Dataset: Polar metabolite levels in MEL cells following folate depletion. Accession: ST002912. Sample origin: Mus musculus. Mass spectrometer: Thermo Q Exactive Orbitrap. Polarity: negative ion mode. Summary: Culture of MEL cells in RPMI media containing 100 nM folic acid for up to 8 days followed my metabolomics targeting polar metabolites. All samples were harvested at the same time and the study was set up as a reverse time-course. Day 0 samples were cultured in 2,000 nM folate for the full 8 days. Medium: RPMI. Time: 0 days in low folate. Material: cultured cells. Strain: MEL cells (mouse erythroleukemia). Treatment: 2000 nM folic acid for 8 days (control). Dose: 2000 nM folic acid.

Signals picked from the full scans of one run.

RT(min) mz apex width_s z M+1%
19.61 538.781 4.6e5 9 - -
19.61 363.861 4.3e5 9 1 22
19.61 284.899 3.7e5 10 - -
19.61 644.748 2.7e5 7 - -
19.61 424.830 2.6e5 7 - -
19.61 578.775 2.3e5 9 - -
19.61 371.848 2.0e5 7 - -
19.61 286.917 1.9e5 13 - -
19.61 872.654 1.4e5 6 - -
19.61 516.801 1.4e5 7 - -
19.61 388.869 9.2e4 9 - -
19.61 474.807 8.7e4 6 - -
19.61 293.899 8.5e4 16 - -
19.61 322.897 7.5e4 10 - -
19.61 477.812 6.7e4 6 - -
19.61 684.743 6.0e4 7 - -
19.61 454.841 5.0e4 7 - -
19.61 151.052 3.6e4 20 - -
19.63 288.896 2.8e5 12 - -
19.63 220.945 1.9e5 14 - -
19.63 660.722 1.7e5 7 - -
19.63 594.750 1.4e5 9 - -
19.63 187.935 1.3e5 14 - -
19.63 282.904 1.2e5 13 - -
19.63 391.844 9.7e4 6 - -
19.63 540.780 7.8e4 6 - -
19.63 253.907 7.4e4 9 - -
19.63 348.877 5.3e4 10 - -
19.63 375.846 5.3e4 10 - -
19.63 388.854 5.0e4 10 - -
19.63 265.149 3.2e4 10 - -
19.66 488.784 3.3e5 9 - -
19.66 554.757 2.9e5 7 - -
19.66 440.804 1.6e5 6 - -
19.66 676.698 1.5e5 7 - -
19.66 610.725 1.1e5 6 - -
19.66 379.835 1.1e5 6 - -
19.66 490.782 8.1e4 9 - -
19.66 180.933 5.2e4 12 - -
19.66 300.874 4.5e4 19 - -
19.66 344.854 4.2e4 9 - -
19.66 115.004 2.9e4 10 - -
19.68 570.731 2.8e5 7 - -
19.68 222.924 1.8e5 14 - -
19.68 238.890 1.2e5 16 - -
19.68 532.774 1.0e5 10 - -
19.68 626.699 9.4e4 6 - -
19.68 198.963 9.4e4 19 - -
19.68 158.951 8.6e4 20 - -
19.68 692.671 8.5e4 6 - -
19.68 572.730 7.3e4 9 - -
19.68 410.836 7.0e4 7 - -
19.68 556.755 6.8e4 7 - -
19.68 404.843 6.4e4 12 - -
19.68 269.881 5.5e4 14 - -
19.68 344.864 5.5e4 12 - -
19.68 266.915 3.5e4 6 - -
19.70 304.871 4.2e5 13 - -
19.70 504.758 3.0e5 9 - -
19.70 161.958 2.4e5 14 - -
19.70 180.953 2.0e5 14 - -
19.70 216.932 1.9e5 17 - -
19.70 548.748 1.5e5 9 - -
19.70 302.891 1.5e5 25 - -
19.70 588.703 8.8e4 9 - -
19.70 506.756 8.8e4 9 - -
19.70 364.850 7.8e4 7 - -
19.70 456.778 6.6e4 12 - -
19.70 98.949 6.1e4 6 - -
19.70 830.584 5.7e4 7 - -
19.70 550.746 5.3e4 9 - -
19.70 420.816 4.7e4 12 - -
19.70 686.664 4.4e4 7 - -
19.70 309.874 3.5e4 7 - -
19.70 283.265 3.5e4 19 - -
19.73 586.705 2.1e5 9 - -
19.73 564.723 2.0e5 10 - -
19.73 404.827 1.9e5 12 - -
19.73 426.810 1.1e5 10 - -
19.73 117.955 1.0e5 48 - -
19.73 708.646 9.2e4 6 - -
19.73 224.884 9.1e4 16 - -
19.73 444.782 7.7e4 13 - -
19.73 306.869 7.6e4 12 - -
19.73 724.619 7.2e4 9 - -
19.73 358.858 5.7e4 16 - -
19.73 642.672 5.2e4 7 - -
19.73 154.960 4.6e4 10 - -
19.73 145.051 4.5e4 20 - -
19.73 173.010 3.3e4 14 - -
19.73 325.847 3.2e4 9 - -
19.75 520.732 2.1e5 13 - -
19.75 602.678 2.0e5 12 - -
19.75 298.878 1.6e5 14 - -
19.75 244.932 1.3e5 19 - -
19.75 658.646 7.0e4 13 - -
19.75 566.721 7.0e4 9 - -
19.75 161.945 6.1e4 9 - -
19.75 862.533 6.0e4 9 - -
19.75 156.919 5.5e4 13 - -
